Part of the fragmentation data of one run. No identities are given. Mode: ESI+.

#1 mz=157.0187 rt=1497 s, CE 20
{98.9754, 10000}

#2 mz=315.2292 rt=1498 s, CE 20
{315.2311, 10000}

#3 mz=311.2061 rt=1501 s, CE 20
{311.2001, 10000}

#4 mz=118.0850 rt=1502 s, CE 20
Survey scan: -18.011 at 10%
{118.0848, 10000}

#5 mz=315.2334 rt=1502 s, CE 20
{315.2314, 10000}

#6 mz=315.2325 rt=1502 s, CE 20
{315.2288, 10000}

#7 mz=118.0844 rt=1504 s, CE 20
{118.0864, 10000}

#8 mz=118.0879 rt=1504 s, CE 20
{118.0860, 10000}

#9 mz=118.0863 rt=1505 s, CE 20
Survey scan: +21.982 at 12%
{118.0861, 10000}

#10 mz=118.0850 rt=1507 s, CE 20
{118.0869, 10000}

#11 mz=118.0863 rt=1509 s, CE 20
{118.0869, 10000}

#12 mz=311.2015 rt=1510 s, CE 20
{311.2005, 10000}

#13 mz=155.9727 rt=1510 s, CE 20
{98.9750, 10000}

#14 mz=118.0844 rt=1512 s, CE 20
{118.0867, 10000}

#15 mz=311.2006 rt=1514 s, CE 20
{311.1983, 10000}

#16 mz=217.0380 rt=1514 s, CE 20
{98.9751, 10000}

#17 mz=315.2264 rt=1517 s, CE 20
{315.2309, 10000}

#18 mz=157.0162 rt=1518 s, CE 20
{98.9749, 10000}

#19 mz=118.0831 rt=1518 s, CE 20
{118.0863, 10000}

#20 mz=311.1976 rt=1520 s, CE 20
{311.2024, 10000}

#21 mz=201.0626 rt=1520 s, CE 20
{101.0088, 10000}
{119.0196, 7856}
{137.0280, 7192}

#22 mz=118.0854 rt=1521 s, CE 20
{118.0869, 10000}

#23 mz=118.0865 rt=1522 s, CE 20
{118.0858, 10000}

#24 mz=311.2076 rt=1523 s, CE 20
{311.2000, 10000}

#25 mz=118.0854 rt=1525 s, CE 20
{118.0866, 10000}

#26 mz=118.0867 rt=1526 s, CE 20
{118.0864, 10000}

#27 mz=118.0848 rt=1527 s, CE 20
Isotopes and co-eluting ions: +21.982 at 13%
{118.0875, 10000}

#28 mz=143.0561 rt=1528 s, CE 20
{83.0218, 10000}

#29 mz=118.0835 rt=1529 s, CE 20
{118.0866, 10000}

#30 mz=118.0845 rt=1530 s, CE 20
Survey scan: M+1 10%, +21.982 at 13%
{118.0863, 10000}

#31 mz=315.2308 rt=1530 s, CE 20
{315.2318, 10000}

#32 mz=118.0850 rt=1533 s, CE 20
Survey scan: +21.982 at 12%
{118.0855, 10000}

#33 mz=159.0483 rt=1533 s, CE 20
{98.9754, 10000}

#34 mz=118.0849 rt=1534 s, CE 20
{118.0860, 10000}

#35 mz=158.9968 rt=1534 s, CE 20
{98.9752, 10000}

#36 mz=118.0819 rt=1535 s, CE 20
{118.0865, 10000}

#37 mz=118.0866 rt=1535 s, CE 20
{118.0870, 10000}

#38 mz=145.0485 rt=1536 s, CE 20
{83.0218, 10000}

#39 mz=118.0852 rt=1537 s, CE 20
{118.0862, 10000}

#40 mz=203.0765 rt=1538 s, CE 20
{137.0302, 10000}
{119.0194, 9111}
{101.0087, 8560}

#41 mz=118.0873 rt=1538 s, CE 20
{118.0865, 10000}

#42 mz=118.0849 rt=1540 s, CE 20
{118.0857, 10000}

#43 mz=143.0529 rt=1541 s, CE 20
{83.0217, 10000}

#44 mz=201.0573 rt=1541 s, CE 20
{101.0087, 10000}
{119.0189, 9409}

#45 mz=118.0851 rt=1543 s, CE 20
{118.0867, 10000}

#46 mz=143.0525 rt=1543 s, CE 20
{83.0213, 10000}

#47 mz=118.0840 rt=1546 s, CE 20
{118.0861, 10000}

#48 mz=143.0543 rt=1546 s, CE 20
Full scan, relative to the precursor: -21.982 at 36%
{83.0213, 10000}

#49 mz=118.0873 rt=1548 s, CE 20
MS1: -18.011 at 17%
{118.0865, 10000}

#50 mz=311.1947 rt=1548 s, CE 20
{311.1993, 10000}

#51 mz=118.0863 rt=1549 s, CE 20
{118.0853, 10000}

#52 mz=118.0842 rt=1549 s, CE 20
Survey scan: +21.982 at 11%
{118.0862, 10000}

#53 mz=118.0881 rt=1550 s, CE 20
{118.0856, 10000}

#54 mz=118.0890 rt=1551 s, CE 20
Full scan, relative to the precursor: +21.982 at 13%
{118.0868, 10000}

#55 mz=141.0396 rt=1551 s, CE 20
{83.0213, 10000}

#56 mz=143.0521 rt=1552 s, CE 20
{83.0220, 10000}

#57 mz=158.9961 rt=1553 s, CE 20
{98.9754, 10000}

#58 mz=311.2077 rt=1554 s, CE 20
{311.2014, 10000}

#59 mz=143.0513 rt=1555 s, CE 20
{83.0213, 10000}

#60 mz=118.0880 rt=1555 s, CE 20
{118.0870, 10000}

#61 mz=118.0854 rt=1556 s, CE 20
{118.0865, 10000}

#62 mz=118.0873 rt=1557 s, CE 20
{118.0867, 10000}

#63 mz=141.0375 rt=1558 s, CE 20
{83.0222, 10000}

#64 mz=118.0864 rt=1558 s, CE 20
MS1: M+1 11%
{118.0875, 10000}

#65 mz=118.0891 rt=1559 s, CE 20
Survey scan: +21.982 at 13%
{118.0865, 10000}

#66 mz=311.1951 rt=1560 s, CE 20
{311.2009, 10000}

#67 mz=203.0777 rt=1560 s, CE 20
{101.0085, 10000}
{119.0193, 8535}
{137.0299, 4790}

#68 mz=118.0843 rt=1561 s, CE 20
{118.0868, 10000}

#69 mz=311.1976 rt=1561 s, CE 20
{311.2021, 10000}

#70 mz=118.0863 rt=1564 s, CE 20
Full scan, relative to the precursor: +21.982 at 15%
{118.0865, 10000}

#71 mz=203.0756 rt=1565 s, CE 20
{101.0081, 10000}
{119.0178, 7900}
{137.0295, 5303}

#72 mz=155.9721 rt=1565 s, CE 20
{98.9752, 10000}

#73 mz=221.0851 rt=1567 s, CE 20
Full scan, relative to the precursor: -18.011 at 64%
{98.9747, 10000}

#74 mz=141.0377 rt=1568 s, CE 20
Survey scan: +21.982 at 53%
{83.0214, 10000}

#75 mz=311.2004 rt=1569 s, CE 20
{311.2018, 10000}

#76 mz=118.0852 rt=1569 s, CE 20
{118.0860, 10000}

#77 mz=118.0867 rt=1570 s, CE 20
{118.0858, 10000}

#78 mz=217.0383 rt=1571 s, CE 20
{98.9752, 10000}

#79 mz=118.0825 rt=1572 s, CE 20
{118.0864, 10000}

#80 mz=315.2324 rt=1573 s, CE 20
{315.2296, 10000}

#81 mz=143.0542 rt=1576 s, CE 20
{83.0218, 10000}

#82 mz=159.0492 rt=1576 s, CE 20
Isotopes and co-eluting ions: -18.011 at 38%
{98.9752, 10000}

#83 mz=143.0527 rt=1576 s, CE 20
{83.0216, 10000}

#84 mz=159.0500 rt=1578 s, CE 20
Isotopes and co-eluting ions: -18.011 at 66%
{98.9749, 10000}

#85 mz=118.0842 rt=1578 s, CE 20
{118.0869, 10000}

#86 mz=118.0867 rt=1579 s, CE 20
{118.0861, 10000}

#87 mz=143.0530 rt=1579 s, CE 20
{83.0214, 10000}

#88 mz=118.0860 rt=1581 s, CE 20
{118.0867, 10000}

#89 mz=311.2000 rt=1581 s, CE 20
{311.1992, 10000}

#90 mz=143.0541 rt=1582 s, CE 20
{83.0220, 10000}

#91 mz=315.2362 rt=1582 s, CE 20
{315.2318, 10000}

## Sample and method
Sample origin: Homo sapiens
Acquired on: Bruker Impact II QqTOF
Method: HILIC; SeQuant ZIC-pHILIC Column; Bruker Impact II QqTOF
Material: serum
Clinical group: decompensated NAFLD-related cirrhosis
This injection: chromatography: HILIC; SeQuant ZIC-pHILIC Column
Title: Cirrhosis-related metabolomics study
